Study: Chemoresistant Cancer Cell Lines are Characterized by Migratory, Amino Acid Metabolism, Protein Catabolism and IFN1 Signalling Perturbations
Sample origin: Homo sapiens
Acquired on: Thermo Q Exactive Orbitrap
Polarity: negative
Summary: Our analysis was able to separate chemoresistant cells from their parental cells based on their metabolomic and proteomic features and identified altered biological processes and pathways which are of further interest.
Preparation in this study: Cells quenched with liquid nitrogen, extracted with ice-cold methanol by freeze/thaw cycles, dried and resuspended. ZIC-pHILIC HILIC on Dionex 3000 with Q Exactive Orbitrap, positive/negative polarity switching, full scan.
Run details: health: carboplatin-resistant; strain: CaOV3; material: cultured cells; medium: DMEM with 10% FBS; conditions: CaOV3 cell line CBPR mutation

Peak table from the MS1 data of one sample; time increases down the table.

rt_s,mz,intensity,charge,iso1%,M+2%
209,714.5758,9.7e5,-,-,-
210,255.2686,2.8e6,-,-,-
210,283.3061,2.0e6,-,-,-
210,376.2500,1.4e6,-,-,-
210,666.5350,7.7e5,-,-,-
211,388.3044,1.2e6,-,-,-
211,227.1896,1.1e6,-,-,-
211,221.8114,8.6e5,-,-,-
212,272.0714,1.1e6,-,-,-
213,288.1271,4.3e6,-,-,-
213,242.2211,7.2e5,-,-,-
214,713.5738,2.0e6,-,-,-
214,685.5426,1.8e6,-,-,-
214,269.1387,1.4e6,-,-,-
214,263.0469,9.5e5,-,-,-
214,337.3302,7.2e5,-,-,-
215,241.1809,3.8e6,-,-,-
215,371.9678,9.4e5,-,-,-
215,409.2009,7.8e5,-,-,-
216,255.1878,2.5e6,-,-,-
216,255.2839,2.4e6,-,-,-
216,183.1119,1.9e6,-,-,-
216,243.1963,1.2e6,-,-,-
216,369.9688,1.0e6,-,-,-
216,301.2382,9.7e5,-,-,-
217,487.3450,1.7e6,1,42,-
217,731.4109,1.6e6,-,-,-
217,563.5596,8.8e5,-,-,-
217,695.3941,8.8e5,-,-,-
217,585.5163,8.6e5,-,-,-
218,367.0641,3.4e6,-,-,-
218,287.1392,2.8e6,-,-,-
218,283.2890,1.8e6,-,-,-
218,703.3795,1.2e6,-,-,-
218,353.2326,7.2e5,-,-,-
218,686.5451,6.9e5,-,-,-
218,792.5366,1.5e6,-,-,-
218,723.4243,1.5e6,1,59,-
218,374.2620,1.2e6,-,-,-
218,392.6972,1.1e6,-,-,-
